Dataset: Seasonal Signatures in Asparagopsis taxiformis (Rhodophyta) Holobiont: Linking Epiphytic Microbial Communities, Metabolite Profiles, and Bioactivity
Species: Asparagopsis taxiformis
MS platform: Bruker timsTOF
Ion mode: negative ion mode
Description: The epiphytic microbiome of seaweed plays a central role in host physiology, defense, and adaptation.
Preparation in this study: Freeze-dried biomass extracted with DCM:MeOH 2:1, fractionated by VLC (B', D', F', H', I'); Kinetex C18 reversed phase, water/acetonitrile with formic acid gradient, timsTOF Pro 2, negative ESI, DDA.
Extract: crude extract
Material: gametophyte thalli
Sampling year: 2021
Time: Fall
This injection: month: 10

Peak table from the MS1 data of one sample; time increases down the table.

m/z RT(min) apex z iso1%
173.0568 0.41 7.4e4 - -
174.0407 0.41 2.0e4 - -
253.0931 0.45 1.1e6 1 9
141.0169 0.45 4.4e5 - -
219.0148 0.45 1.1e5 - -
313.1141 0.45 8.4e4 - -
201.0041 0.45 4.9e4 - -
160.8431 0.45 2.9e4 - -
177.8695 0.45 2.1e4 - -
300.9391 0.45 1.7e4 - -
127.0022 0.45 1.6e4 - -
162.8408 0.45 1.5e4 - -
276.8200 0.45 1.4e4 - -
158.8448 0.45 1.3e4 - -
274.8221 0.45 1.3e4 - -
113.0225 0.45 1.3e4 - -
179.8676 0.45 1.1e4 - -
128.0354 0.45 1.1e4 - -
168.0336 0.45 1.1e4 - -
146.0460 0.45 8.1e3 - -
161.0456 0.45 8.0e3 - -
182.8249 0.48 8.4e5 - -
180.8271 0.48 4.3e5 - -
184.8229 0.48 4.2e5 - -
333.0193 0.48 2.4e5 1 10
436.9251 0.48 1.7e5 1 10
138.8752 0.48 1.4e5 - -
136.8775 0.48 1.0e5 - -
172.9415 0.48 9.1e4 - -
434.9271 0.48 9.0e4 - -
174.9384 0.48 6.0e4 - -
163.8965 0.48 5.4e4 - -
223.0201 0.48 5.2e4 1 8
165.8945 0.48 5.1e4 - -
270.9462 0.48 4.8e4 - -
272.9443 0.48 4.5e4 - -
264.7367 0.48 3.6e4 - -
262.7387 0.48 3.5e4 - -
140.8725 0.48 3.4e4 - -
691.0250 0.48 2.9e4 - -
282.7351 0.48 2.9e4 - -
218.7891 0.48 2.6e4 - -
492.5455 0.48 2.5e4 - -
226.8997 0.48 2.5e4 - -
540.8296 0.48 2.5e4 - -
228.8975 0.48 2.3e4 - -
538.8311 0.48 2.2e4 - -
418.7805 0.48 2.2e4 - -
420.7784 0.48 2.2e4 - -
198.7990 0.48 2.2e4 - -
344.6896 0.48 2.0e4 - -
199.9928 0.48 1.9e4 - -
243.0990 0.48 1.9e4 - -
220.7868 0.48 1.9e4 - -
238.7857 0.48 1.8e4 - -
201.9909 0.48 1.8e4 - -
693.0236 0.48 1.6e4 - -
266.7344 0.48 1.6e4 - -
298.9411 0.48 1.6e4 - -
134.9250 0.48 1.4e4 - -
132.9270 0.48 1.3e4 - -
200.7970 0.48 1.2e4 - -
260.7406 0.48 1.1e4 - -
196.8012 0.48 1.1e4 - -
216.7913 0.48 1.1e4 - -
330.8061 0.48 1.0e4 - -
106.9809 0.48 1.0e4 - -
176.9354 0.48 1.0e4 - -
516.8397 0.48 9.7e3 - -
366.6445 0.48 8.8e3 - -
347.0288 0.48 8.4e3 - -
536.8356 0.48 8.0e3 - -
324.9279 0.48 7.0e3 - -
326.9268 0.48 6.3e3 - -
323.0240 0.48 5.7e3 - -
296.8069 0.48 5.4e3 - -
346.8305 0.48 5.1e3 - -
340.8960 0.48 5.0e3 - -
140.9192 0.48 4.9e3 - -
332.8040 0.48 4.8e3 - -
172.8431 0.51 2.2e6 1 1
170.8450 0.51 1.2e6 1 1
216.8330 0.51 4.2e5 1 2
124.9914 0.51 3.1e5 1 3
214.8351 0.51 2.1e5 - -
128.8933 0.51 1.3e5 - -
126.8956 0.51 1.1e5 - -
289.0699 0.51 9.0e4 1 10
154.9310 0.51 8.0e4 - -
392.9754 0.51 5.6e4 - -
156.9280 0.51 5.3e4 - -
390.9776 0.51 4.0e4 - -
103.0038 0.51 3.7e4 - -
130.8905 0.51 3.3e4 - -
258.8372 0.51 3.0e4 - -
152.0387 0.51 2.6e4 - -
242.8335 0.51 2.5e4 1 14
210.0079 0.51 2.3e4 - -
198.8837 0.51 2.1e4 1 14
224.8782 0.51 2.1e4 - -
222.8804 0.51 2.0e4 - -
318.7413 0.51 2.0e4 - -
256.8397 0.51 1.9e4 - -
320.7391 0.51 1.9e4 - -
124.0074 0.51 1.9e4 - -
160.9639 0.51 1.8e4 - -
206.9102 0.51 1.6e4 - -
204.9120 0.51 1.5e4 - -
110.9758 0.51 1.4e4 - -
196.8863 0.51 1.3e4 - -
394.9727 0.51 1.3e4 - -
302.7873 0.51 1.2e4 - -
174.8814 0.51 1.1e4 - -
240.8357 0.51 1.1e4 - -
346.7370 0.51 1.0e4 - -
158.9491 0.51 1.0e4 - -
348.7340 0.51 9.4e3 - -
304.7854 0.51 8.7e3 - -
158.9251 0.51 8.2e3 - -
300.7901 0.51 7.9e3 - -
647.0758 0.51 7.8e3 - -
274.7918 0.51 7.7e3 - -
162.9619 0.51 7.5e3 - -
322.7371 0.51 7.5e3 - -
346.7778 0.51 6.7e3 - -
202.8987 0.51 6.4e3 - -
322.9889 0.51 6.3e3 - -
147.9808 0.51 6.2e3 - -
236.9227 0.51 6.2e3 - -
300.8332 0.51 6.0e3 - -
378.7518 0.51 6.0e3 - -
138.0232 0.51 5.9e3 - -
204.8967 0.51 5.8e3 - -
277.0057 0.51 5.0e3 - -
225.9034 0.51 4.4e3 - -
357.1039 0.51 4.0e3 - -
286.7399 0.53 2.4e6 - -
284.7420 0.53 1.2e6 - -
288.7379 0.53 1.1e6 - -
218.8312 0.53 7.1e5 1 1
242.7901 0.53 2.8e5 - -
240.7923 0.53 2.3e5 - -
264.8368 0.53 2.2e5 - -
266.8349 0.53 2.2e5 - -
266.8178 0.53 1.3e5 - -
264.8195 0.53 1.2e5 - -
262.8214 0.53 1.2e5 - -
244.7873 0.53 7.1e4 - -
334.7261 0.53 6.2e4 - -
332.7281 0.53 6.0e4 - -
146.9491 0.53 6.0e4 - -
310.8080 0.53 2.7e4 - -
148.9461 0.53 2.1e4 - -
356.9876 0.53 1.8e4 1 19
118.9542 0.53 1.7e4 - -
354.9896 0.53 1.6e4 - -
322.8078 0.53 1.1e4 - -
311.0397 0.53 8.5e3 - -
507.1932 0.53 8.3e3 - -
499.0895 0.53 8.2e3 - -
194.9263 0.53 7.6e3 - -
228.8332 0.53 7.5e3 - -
532.8482 0.53 6.3e3 - -
126.9361 0.53 6.2e3 - -
417.0096 0.53 6.0e3 - -
120.9097 0.53 5.9e3 - -
298.8357 0.53 5.6e3 - -
384.8451 0.53 5.4e3 - -
170.9787 0.53 5.3e3 - -
386.8431 0.53 5.3e3 - -
302.9340 0.53 4.9e3 - -
458.8969 0.53 4.5e3 - -
414.9463 0.53 4.4e3 - -
358.8451 0.53 4.3e3 - -
226.8352 0.53 4.3e3 - -
243.0624 0.53 4.1e3 - -
313.0372 0.53 4.1e3 - -
244.9319 0.56 1.4e5 - -
335.0841 0.56 5.5e4 1 24
222.9287 0.56 3.2e4 1 15
176.9812 0.56 2.7e4 1 17
220.9308 0.56 2.7e4 1 18
417.0868 0.56 2.1e4 1 28
220.8870 0.56 1.4e4 - -
364.9403 0.56 1.4e4 1 34
362.9423 0.56 1.0e4 1 30
198.8400 0.56 1.0e4 - -
173.0307 0.56 8.9e3 - -
477.0963 0.56 8.4e3 - -
318.9936 0.56 8.3e3 - -
438.9898 0.56 7.1e3 - -
436.9916 0.56 6.8e3 - -
206.9821 0.56 5.9e3 - -
304.9319 0.56 5.9e3 - -
236.9085 0.56 5.8e3 - -
118.9118 0.56 5.7e3 - -
180.9180 0.56 5.6e3 - -
425.0405 0.56 5.5e3 - -
285.0271 0.56 4.9e3 - -
320.9915 0.56 4.4e3 - -
